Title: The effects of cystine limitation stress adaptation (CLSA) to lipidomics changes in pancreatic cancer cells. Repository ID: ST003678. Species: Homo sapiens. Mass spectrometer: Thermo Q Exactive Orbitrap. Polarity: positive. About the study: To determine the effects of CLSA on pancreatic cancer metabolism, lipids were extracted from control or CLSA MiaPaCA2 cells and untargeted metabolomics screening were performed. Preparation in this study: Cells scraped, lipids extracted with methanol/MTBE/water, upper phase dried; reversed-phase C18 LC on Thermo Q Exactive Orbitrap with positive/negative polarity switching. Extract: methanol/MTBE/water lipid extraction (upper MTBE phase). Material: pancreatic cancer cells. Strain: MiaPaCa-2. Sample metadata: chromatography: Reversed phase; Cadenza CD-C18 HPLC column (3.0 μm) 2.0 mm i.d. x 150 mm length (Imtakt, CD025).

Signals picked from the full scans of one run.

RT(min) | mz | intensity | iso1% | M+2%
13.94 | 428.301 | 3.9e5 | - | -
13.98 | 374.254 | 3.7e6 | - | -
13.98 | 246.170 | 1.3e6 | - | -
13.98 | 464.286 | 1.1e6 | - | -
13.98 | 610.380 | 4.8e5 | - | -
13.98 | 510.328 | 4.2e5 | - | -
13.98 | 335.226 | 3.8e5 | - | -
13.98 | 186.213 | 3.5e5 | - | -
13.98 | 524.307 | 3.4e5 | - | -
13.98 | 490.266 | 3.3e5 | - | -
14.03 | 441.478 | 4.9e6 | 34 | -
14.03 | 427.463 | 3.1e6 | 31 | -
14.03 | 399.431 | 1.5e6 | - | -
14.03 | 413.447 | 1.3e6 | - | -
14.03 | 814.560 | 5.8e5 | - | -
14.03 | 452.286 | 5.1e5 | - | -
14.03 | 188.165 | 4.7e5 | - | -
14.03 | 196.170 | 4.4e5 | - | -
14.03 | 516.317 | 3.4e5 | - | -
14.07 | 762.529 | 3.5e6 | 45 | -
14.07 | 358.259 | 1.7e6 | - | -
14.07 | 840.575 | 5.6e5 | - | -
14.07 | 711.345 | 5.2e5 | - | -
14.07 | 394.207 | 3.8e5 | - | -
14.07 | 416.228 | 3.4e5 | - | -
14.10 | 274.201 | 1.4e6 | - | -
14.10 | 403.289 | 9.3e5 | - | -
14.10 | 276.217 | 8.7e5 | - | -
14.10 | 290.233 | 5.4e5 | - | -
14.10 | 264.144 | 5.0e5 | - | -
14.10 | 289.221 | 4.7e5 | - | -
14.10 | 321.210 | 3.6e5 | - | -
14.13 | 522.364 | 4.3e5 | - | -
14.13 | 193.143 | 3.6e5 | - | -
14.17 | 404.301 | 1.0e6 | - | -
14.17 | 377.273 | 5.6e5 | - | -
14.17 | 560.380 | 4.2e5 | - | -
14.17 | 340.248 | 4.0e5 | - | -
14.17 | 424.291 | 3.7e5 | - | -
14.17 | 366.213 | 3.4e5 | - | -
14.17 | 574.359 | 3.3e5 | - | -
14.22 | 346.223 | 2.3e6 | - | -
14.22 | 762.564 | 1.4e6 | - | -
14.22 | 280.163 | 4.9e5 | - | -
14.22 | 414.249 | 4.6e5 | - | -
14.22 | 507.336 | 3.7e5 | - | -
14.22 | 143.154 | 3.4e5 | - | -
14.22 | 437.258 | 3.4e5 | - | -
14.22 | 409.226 | 3.3e5 | - | -
14.27 | 723.537 | 5.4e5 | - | -
14.27 | 292.212 | 3.6e5 | - | -
14.31 | 792.576 | 1.6e6 | 38 | -
14.31 | 564.402 | 1.2e6 | - | -
14.31 | 818.591 | 1.1e6 | 59 | -
14.31 | 420.319 | 6.9e5 | - | -
14.31 | 153.091 | 6.7e5 | - | -
14.31 | 334.259 | 5.8e5 | - | -
14.31 | 256.154 | 5.0e5 | - | -
14.31 | 438.234 | 3.9e5 | - | -
14.31 | 496.312 | 3.4e5 | - | -
14.36 | 212.201 | 2.2e6 | - | -
14.36 | 344.243 | 2.1e6 | - | -
14.36 | 304.212 | 1.8e6 | - | -
14.36 | 463.310 | 1.3e6 | - | -
14.36 | 226.217 | 1.3e6 | - | -
14.36 | 480.406 | 1.3e6 | - | -
14.36 | 748.549 | 1.2e6 | - | -
14.36 | 647.513 | 1.1e6 | - | -
14.36 | 564.499 | 8.9e5 | - | -
14.36 | 507.424 | 6.6e5 | - | -
14.36 | 410.239 | 6.1e5 | - | -
14.36 | 365.237 | 5.3e5 | - | -
14.36 | 521.352 | 4.9e5 | - | -
14.36 | 464.249 | 3.6e5 | - | -
14.42 | 388.233 | 7.7e5 | - | -
14.42 | 516.354 | 5.5e5 | - | -
14.42 | 537.347 | 5.0e5 | - | -
14.42 | 530.333 | 3.8e5 | - | -
14.42 | 522.292 | 3.4e5 | - | -
14.46 | 549.471 | 1.2e6 | - | -
14.46 | 223.097 | 4.1e5 | - | -
14.51 | 568.458 | 3.7e6 | 40 | -
14.51 | 750.564 | 5.2e5 | - | -
14.51 | 157.086 | 4.5e5 | - | -
14.51 | 335.226 | 3.7e5 | - | -
14.51 | 234.170 | 3.5e5 | - | -
14.51 | 179.107 | 3.4e5 | - | -
14.55 | 351.257 | 4.7e5 | - | -
14.55 | 578.354 | 3.8e5 | - | -
14.55 | 502.302 | 3.7e5 | - | -
14.55 | 486.307 | 3.7e5 | - | -
14.55 | 564.375 | 3.6e5 | - | -
14.55 | 574.359 | 3.3e5 | - | -
14.59 | 418.280 | 6.1e6 | - | -
14.59 | 673.528 | 2.3e6 | 34 | -
14.59 | 386.254 | 1.3e6 | 32 | -
14.59 | 407.284 | 1.2e6 | - | -
14.59 | 444.296 | 9.2e5 | - | -
14.59 | 216.160 | 6.5e5 | - | -
14.59 | 227.128 | 5.9e5 | - | -
